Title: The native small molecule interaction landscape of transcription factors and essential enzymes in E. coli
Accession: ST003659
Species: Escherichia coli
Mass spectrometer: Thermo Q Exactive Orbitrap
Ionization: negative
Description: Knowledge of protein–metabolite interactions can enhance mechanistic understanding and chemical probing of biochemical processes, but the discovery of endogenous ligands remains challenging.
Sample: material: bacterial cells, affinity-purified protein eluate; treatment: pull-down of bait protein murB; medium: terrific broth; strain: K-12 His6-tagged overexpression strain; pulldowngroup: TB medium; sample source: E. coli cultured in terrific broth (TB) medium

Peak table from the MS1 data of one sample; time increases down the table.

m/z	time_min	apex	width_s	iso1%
193.050	0.12	7.9e3	9	-
147.044	0.17	1.1e4	30	-
142.899	0.25	1.2e4	23	-
1481.957	0.27	1.1e4	42	-
121.069	0.27	1.1e4	8	-
148.039	0.27	1.1e4	15	-
193.910	0.30	1.5e4	41	-
274.887	0.30	1.3e4	8	-
194.833	0.30	1.2e4	44	-
135.080	0.32	1.1e4	26	-
224.862	0.32	1.0e4	9	-
120.080	0.32	1.0e4	17	-
186.040	0.34	1.1e4	12	-
134.060	0.34	9.0e3	9	-
283.118	0.36	1.2e4	40	-
492.808	0.36	1.2e4	19	-
237.113	0.38	9.7e3	30	-
295.227	0.38	8.9e3	10	-
146.992	0.42	1.3e4	37	-
149.096	0.42	1.2e4	35	-
231.849	0.42	1.0e4	30	-
197.909	0.45	1.0e4	10	-
439.790	0.45	1.0e4	17	-
269.103	0.45	8.5e3	15	-
116.961	0.47	1.6e4	42	-
368.870	0.47	1.5e4	22	-
275.880	0.47	1.0e4	14	-
177.928	0.47	9.0e3	17	-
208.903	0.47	8.8e3	5	-
119.052	0.49	1.2e4	22	-
267.233	0.49	9.5e3	19	-
412.823	0.49	8.5e3	15	-
121.031	0.51	1.0e4	10	-
169.015	0.53	1.1e4	10	-
123.027	0.53	1.0e4	6	-
168.019	0.53	9.9e3	15	-
174.915	0.53	9.6e3	10	-
298.247	0.55	1.0e4	12	-
283.228	0.55	9.9e3	8	-
239.165	0.57	1.1e4	6	-
179.091	0.57	9.3e3	12	-
245.190	0.60	1.2e4	17	-
200.136	0.60	9.3e3	27	-
245.103	0.60	9.3e3	6	-
297.170	0.60	8.3e3	12	-
129.036	0.62	1.1e4	9	-
237.149	0.62	9.9e3	24	-
175.075	0.62	8.5e3	8	-
155.001	0.62	8.3e3	10	-
161.063	0.64	1.1e4	24	-
138.909	0.66	1.3e4	46	-
171.977	0.66	1.3e4	37	-
186.157	0.68	1.1e4	26	-
265.144	0.68	1.1e4	36	-
242.212	0.70	1.1e4	19	-
142.899	0.70	9.8e3	9	-
285.270	0.72	1.1e4	10	-
168.102	0.72	1.1e4	41	-
120.080	0.72	1.1e4	22	-
190.980	0.72	1.1e4	10	-
153.966	0.72	1.1e4	9	-
290.893	0.75	1.4e4	22	-
131.045	0.75	1.0e4	6	-
130.094	0.75	1.0e4	12	-
241.976	0.77	6.1e4	26	-
216.853	0.77	6.1e4	48	-
286.002	0.77	2.8e4	27	-
242.066	0.77	1.9e4	28	-
194.977	0.77	1.5e4	42	-
197.987	0.77	1.2e4	39	-
492.808	0.77	1.1e4	15	-
225.076	0.77	1.0e4	23	-
368.871	0.79	1.2e4	14	-
151.987	0.79	1.1e4	14	-
147.044	0.81	1.1e4	10	-
119.049	0.81	1.0e4	17	-
253.092	0.91	1.0e5	5	-
387.911	0.91	5.5e4	5	-
207.050	0.93	1.3e5	5	-
138.018	0.93	1.3e5	9	-
215.055	0.93	1.2e5	5	-
221.066	0.93	1.2e5	6	-
160.060	0.93	1.2e5	16	-
297.118	0.93	1.1e5	5	-
124.039	0.93	1.0e5	6	-
114.018	0.93	1.0e5	6	-
309.119	0.93	1.0e5	5	-
112.014	0.93	9.5e4	5	-
173.008	0.93	9.0e4	5	-
228.798	0.93	8.8e4	5	-
263.077	0.93	8.4e4	5	-
245.030	0.93	8.3e4	5	-
261.061	0.93	7.7e4	5	-
353.145	0.93	7.4e4	5	-
251.077	0.93	7.4e4	5	-
356.861	0.93	7.3e4	5	-
161.008	0.93	6.8e4	5	-
247.045	0.93	6.8e4	5	-
226.986	0.93	6.3e4	15	-
171.029	0.95	1.3e5	6	-
